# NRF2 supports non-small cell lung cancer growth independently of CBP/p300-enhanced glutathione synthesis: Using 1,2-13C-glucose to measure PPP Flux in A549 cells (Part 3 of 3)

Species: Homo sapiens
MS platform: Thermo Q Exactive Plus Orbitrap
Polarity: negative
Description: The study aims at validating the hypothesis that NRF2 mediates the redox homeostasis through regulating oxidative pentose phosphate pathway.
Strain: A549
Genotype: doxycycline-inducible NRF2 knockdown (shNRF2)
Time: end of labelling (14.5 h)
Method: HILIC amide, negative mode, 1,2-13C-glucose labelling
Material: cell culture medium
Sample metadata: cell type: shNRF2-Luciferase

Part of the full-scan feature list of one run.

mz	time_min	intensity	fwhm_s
431.140	0.90	9.7e4	3
543.442	0.90	9.4e4	3
128.009	0.90	8.2e4	3
224.856	0.90	7.0e4	2
519.406	0.91	3.9e5	3
533.421	0.91	2.2e5	3
545.458	0.91	9.7e4	3
655.123	0.91	9.5e4	2
699.131	0.91	9.4e4	2
593.123	0.91	9.2e4	1
259.936	0.91	8.4e4	3
508.282	0.91	8.4e4	3
248.945	0.91	7.4e4	5
146.986	0.91	7.4e4	4
637.469	0.91	7.1e4	1
255.026	0.91	7.1e4	4
529.463	0.91	9.6e5	3
681.297	0.91	4.8e5	3
252.099	0.91	4.0e5	3
146.907	0.91	3.6e5	4
154.993	0.91	3.3e5	9
595.542	0.91	2.8e5	3
447.135	0.91	1.4e5	3
144.991	0.91	1.4e5	4
699.291	0.91	1.1e5	3
598.517	0.91	1.0e5	3
671.268	0.91	1.0e5	3
471.385	0.91	8.8e4	2
415.854	0.91	8.2e4	2
461.116	0.91	8.1e4	2
413.854	0.91	7.5e4	3
346.177	0.91	7.5e4	3
183.102	0.91	7.4e4	6
555.421	0.91	7.2e4	2
564.345	0.92	5.2e5	3
376.286	0.92	2.9e5	3
479.374	0.92	2.5e5	3
349.251	0.92	2.4e5	3
678.297	0.92	2.1e5	3
257.939	0.92	2.0e5	4
367.358	0.92	1.8e5	3
489.395	0.92	1.8e5	3
200.999	0.92	1.7e5	8
516.406	0.92	1.7e5	2
148.906	0.92	1.6e5	4
280.945	0.92	1.5e5	3
253.092	0.92	1.5e5	4
213.963	0.92	1.5e5	5
110.035	0.92	1.4e5	12
77.258	0.92	1.4e5	2
171.831	0.92	1.4e5	8
417.337	0.92	1.3e5	2
226.061	0.92	1.2e5	3
423.312	0.92	1.1e5	2
655.422	0.92	9.7e4	2
155.873	0.92	7.8e4	5
336.074	0.92	7.0e4	2
225.062	0.92	1.1e6	3
359.296	0.92	5.5e5	3
248.847	0.92	5.4e5	8
240.064	0.92	3.7e5	2
325.311	0.92	1.7e5	4
157.050	0.92	1.1e5	4
120.015	0.92	1.0e5	5
655.159	0.92	9.5e4	1
346.260	0.92	8.5e4	2
248.948	0.92	8.2e4	2
94.029	0.92	7.2e4	1
595.102	0.92	7.1e4	3
339.327	0.93	7.9e5	3
527.235	0.93	3.8e5	3
521.083	0.93	2.6e5	3
698.287	0.93	2.1e5	4
513.220	0.93	1.8e5	3
92.995	0.93	1.5e5	3
425.306	0.93	1.4e5	3
248.994	0.93	1.2e5	2
321.220	0.93	1.1e5	2
381.374	0.93	1.0e5	3
353.343	0.93	9.9e4	3
211.170	0.93	9.3e4	2
199.849	0.93	9.1e4	3
209.154	0.93	7.1e4	4
166.040	0.93	8.6e5	4
149.009	0.93	5.7e5	4
352.858	0.93	2.3e5	2
388.816	0.93	2.1e5	2
363.185	0.93	2.0e5	2
386.819	0.93	1.9e5	3
225.080	0.93	1.8e5	6
356.852	0.93	1.4e5	2
471.173	0.93	1.2e5	2
279.160	0.93	1.1e5	4
387.097	0.93	1.0e5	3
392.810	0.93	8.3e4	2
126.904	0.93	5.7e5	1
354.855	0.93	2.1e5	2
511.277	0.93	1.7e5	3
623.573	0.93	1.0e5	3
467.214	0.93	1.0e5	3
241.181	0.93	9.0e4	3
317.072	0.93	8.8e4	2
311.296	0.94	1.3e6	3
68.994	0.94	6.3e5	3
327.233	0.94	1.1e5	2
209.118	0.94	1.0e5	5
242.176	0.94	1.2e6	3
388.156	0.94	9.0e5	3
233.154	0.94	8.9e5	3
239.129	0.94	6.6e5	3
130.991	0.94	6.1e5	6
351.185	0.94	4.9e5	2
297.280	0.94	4.1e5	3
343.170	0.94	4.1e5	2
235.064	0.94	3.3e5	3
433.066	0.94	2.3e5	4
371.259	0.94	2.0e5	3
134.864	0.94	1.7e5	8
428.874	0.94	1.3e5	2
265.181	0.94	1.2e5	2
221.154	0.94	1.2e5	3
390.813	0.94	1.1e5	2
588.232	0.94	1.1e5	1
176.997	0.94	1.1e5	5
286.951	0.94	9.1e4	2
136.862	0.94	8.9e4	2
351.111	0.94	7.3e4	2
305.010	0.94	7.3e4	3
157.122	0.95	1.0e6	5
390.240	0.95	5.3e5	3
375.042	0.95	3.3e5	4
70.816	0.95	2.8e5	3
93.000	0.95	2.7e5	4
421.299	0.95	2.5e5	4
195.138	0.95	2.3e5	3
326.270	0.95	2.2e5	3
567.536	0.95	2.2e5	3
136.990	0.95	2.0e5	32
337.187	0.95	2.0e5	3
381.241	0.95	1.8e5	3
439.265	0.95	1.6e5	2
264.161	0.95	1.6e5	3
337.311	0.95	1.5e5	2
275.165	0.95	1.4e5	2
430.871	0.95	9.3e4	2
263.165	0.95	8.9e4	2
61.032	0.95	7.0e4	9
126.904	0.95	1.1e6	3
447.064	0.95	1.0e6	4
365.267	0.95	8.3e5	3
277.166	0.95	3.4e5	3
166.014	0.95	3.1e5	8
381.195	0.95	2.8e5	3
74.989	0.95	2.3e5	2
92.020	0.95	1.8e5	4
507.030	0.95	1.7e5	4
295.264	0.95	1.7e5	5
345.032	0.95	1.6e5	2
309.280	0.95	1.5e5	4
93.018	0.95	1.4e5	6
185.081	0.95	9.7e4	4
153.022	0.95	9.1e4	2
62.003	0.95	9.0e4	3
419.051	0.95	8.8e4	2
117.018	0.96	4.5e5	8
369.301	0.96	3.4e5	3
373.063	0.96	3.0e5	3
343.286	0.96	2.1e5	3
95.979	0.96	2.0e5	3
399.323	0.96	2.0e5	2
482.783	0.96	1.8e5	2
561.487	0.96	1.4e5	3
473.385	0.96	1.1e5	3
374.481	0.96	9.8e4	1
581.049	0.96	9.2e4	5
329.270	0.96	5.6e5	3
186.113	0.96	5.4e5	3
389.077	0.96	3.1e5	3
403.289	0.96	1.9e5	4
286.273	0.96	1.8e5	4
203.110	0.96	1.5e5	2
285.011	0.96	1.2e5	3
286.990	0.96	9.1e4	2
417.322	0.97	4.8e5	3
539.505	0.97	4.5e5	2
372.065	0.97	3.8e5	3
259.813	0.97	3.5e5	3
315.254	0.97	3.1e5	3
261.813	0.97	2.7e5	3
88.969	0.97	1.9e5	3
295.155	0.97	1.7e5	2
431.033	0.97	1.4e5	5
169.123	0.97	1.3e5	65
145.050	0.97	1.2e5	4
341.270	0.97	7.7e4	5
219.102	0.97	1.4e6	2
417.251	0.97	1.2e6	3
237.149	0.97	6.9e5	2
301.239	0.97	4.4e5	3
267.233	0.97	3.9e5	2
359.048	0.97	3.4e5	2
63.808	0.97	3.4e5	3
439.246	0.97	2.7e5	3
511.473	0.97	2.3e5	2
375.024	0.97	2.1e5	3
495.300	0.97	2.0e5	2
187.097	0.97	2.0e5	3
225.149	0.97	1.9e5	3
211.133	0.97	1.9e5	3
167.019	0.97	1.8e5	3
484.783	0.97	1.7e5	4
243.053	0.97	1.6e5	3
493.183	0.97	1.3e5	3
355.158	0.97	1.1e5	3
214.050	0.97	9.0e4	2
110.024	0.97	8.6e4	10
99.006	0.97	8.5e4	3
74.989	0.97	7.4e4	2
224.027	0.98	1.4e6	3
298.046	0.98	1.3e6	3
337.236	0.98	8.6e5	3
171.102	0.98	4.4e5	4
279.233	0.98	3.1e5	3
285.065	0.98	2.6e5	2
149.993	0.98	2.2e5	75
207.139	0.98	1.9e5	2
301.023	0.98	1.7e5	5
441.253	0.98	1.3e5	3
70.055	0.98	9.0e4	2
277.145	0.98	5.8e5	3
357.014	0.98	2.3e5	4
433.317	0.98	2.0e5	3
353.210	0.98	2.0e5	3
433.012	0.98	1.9e5	3
393.268	0.98	1.8e5	3
235.134	0.98	1.8e5	3
128.034	0.98	1.3e5	9
266.078	0.98	9.9e4	5
299.044	0.98	1.0e6	3
315.058	0.98	9.5e5	2
253.217	0.98	4.5e5	3
193.090	0.98	3.5e5	3
413.222	0.98	2.6e5	3
66.017	0.98	2.2e5	3
390.847	0.98	2.2e5	17
323.221	0.98	2.1e5	3
389.291	0.98	1.9e5	4
387.229	0.98	1.8e5	2
95.980	0.98	1.3e5	5
191.107	0.98	1.1e5	3
197.118	0.98	1.1e5	2
235.170	0.98	7.6e4	5
207.012	0.99	6.4e5	3
492.181	0.99	3.8e5	5
169.992	0.99	3.3e5	58
317.212	0.99	2.5e5	4
323.190	0.99	1.8e5	2
337.025	0.99	1.4e5	3
309.205	0.99	1.2e5	2
602.454	0.99	1.2e5	2
178.842	0.99	1.2e5	6
177.091	0.99	9.4e4	3
114.018	0.99	9.1e4	5
427.032	0.99	8.9e4	3
158.060	0.99	4.6e5	3
99.925	0.99	1.8e5	4
128.996	0.99	1.6e5	2
141.091	0.99	1.1e5	5
166.050	0.99	9.8e4	2
179.037	1.00	8.2e5	19
183.138	1.00	1.4e5	11
196.025	1.00	7.2e4	1
101.023	1.00	1.1e6	5
277.181	1.00	7.9e5	3
114.933	1.00	4.5e5	9
165.022	1.00	1.9e5	6
390.204	1.00	1.7e5	2
378.053	1.00	1.4e5	2
280.115	1.00	1.1e5	3
128.009	1.00	8.6e4	2
285.207	1.00	7.1e4	3
119.016	1.01	1.2e6	17
117.927	1.01	1.1e6	9
454.052	1.01	3.8e5	3
199.006	1.01	2.7e5	3
162.055	1.01	2.3e5	3
305.082	1.01	1.7e5	3
295.228	1.01	1.6e5	2
445.200	1.01	1.5e5	2
95.951	1.01	1.1e5	5
593.130	1.01	1.0e5	3
152.034	1.01	9.2e4	4
248.960	1.01	7.3e5	145
333.220	1.01	3.5e5	3
118.926	1.01	2.6e5	9
448.174	1.01	2.1e5	3
239.092	1.01	1.7e5	3
249.149	1.01	1.7e5	3
421.282	1.01	1.3e5	2
304.079	1.01	1.0e5	2
183.102	1.01	1.0e5	2
195.102	1.01	7.6e4	2
249.100	1.01	5.4e5	8
298.247	1.01	3.5e5	4
213.186	1.01	3.2e5	5
137.023	1.01	1.9e5	4
248.994	1.01	1.6e5	15
119.975	1.01	1.3e5	7
326.140	1.01	1.2e5	3
159.914	1.01	9.1e4	5
113.023	1.01	8.3e4	13
113.060	1.01	7.4e4	9
305.023	1.01	7.0e4	2
199.170	1.02	8.8e5	4
138.019	1.02	8.6e5	3
155.070	1.02	1.9e5	10
505.135	1.02	1.3e5	2
500.244	1.02	1.2e5	2
325.311	1.02	9.7e4	6
335.217	1.02	9.6e4	3
151.024	1.02	9.4e4	2
227.004	1.02	7.2e4	3
211.046	1.02	6.4e5	3
392.847	1.02	2.5e5	16
144.044	1.02	2.1e5	2
309.171	1.02	1.7e5	5
440.000	1.02	1.3e5	2
294.982	1.02	1.2e5	2
449.312	1.02	9.7e4	3
386.161	1.02	9.4e4	2
269.212	1.03	1.1e6	3
226.060	1.03	6.7e5	3
242.038	1.03	3.8e5	3
243.036	1.03	3.1e5	2
135.044	1.03	2.9e5	1
248.080	1.03	1.9e5	2
316.188	1.03	1.1e5	3
232.979	1.03	1.1e5	7
279.013	1.03	7.1e4	2
149.009	1.03	7.5e5	3
263.165	1.03	6.2e5	3
159.065	1.03	4.7e5	3
208.046	1.03	2.0e5	2
255.196	1.03	1.3e5	5
301.006	1.03	1.2e5	5
187.061	1.03	8.6e4	6
72.008	1.03	7.8e4	5
314.930	1.03	7.5e4	6
151.039	1.04	6.3e5	1
185.154	1.04	3.7e5	29
353.014	1.04	2.8e5	3
300.026	1.04	2.3e5	3
301.060	1.04	1.9e5	2
303.013	1.04	1.8e5	6
150.001	1.04	1.6e5	3
408.224	1.04	1.3e5	2
355.011	1.04	1.3e5	3
248.948	1.04	9.0e4	6
341.161	1.04	8.9e4	4
292.946	1.04	8.6e4	6
377.004	1.04	7.3e4	3
327.181	1.04	6.9e4	2
299.026	1.04	1.3e6	3
380.033	1.04	9.7e5	2
447.135	1.04	7.8e5	3
96.959	1.04	6.8e5	3
287.044	1.04	1.8e5	3
405.250	1.04	1.7e5	3
277.015	1.04	1.4e5	3
301.213	1.04	1.4e5	3
253.123	1.04	1.4e5	3
173.003	1.04	1.4e5	7
122.032	1.04	1.3e5	3
116.971	1.04	8.7e4	5
248.582	1.04	8.4e4	2
443.036	1.04	7.3e4	2
150.008	1.04	7.2e4	3
135.044	1.05	4.5e5	2
311.223	1.05	1.9e5	4
532.028	1.05	1.3e5	2
318.204	1.05	9.8e4	2
171.011	1.05	7.7e4	2
315.229	1.05	3.9e5	3
82.953	1.05	3.2e5	3
253.144	1.05	2.1e5	3
236.105	1.05	1.7e5	3
213.055	1.05	1.7e5	2
84.950	1.05	1.3e5	3
136.015	1.05	1.1e5	2
257.939	1.05	9.0e4	5
418.256	1.05	8.4e4	1
193.086	1.05	8.1e4	4
172.142	1.05	7.4e4	5
456.031	1.05	7.4e4	3
356.172	1.06	3.7e5	3
221.154	1.06	1.5e5	2
257.176	1.06	1.1e5	4
116.079	1.06	8.9e4	2
152.042	1.06	7.5e4	3
167.931	1.06	7.1e4	4
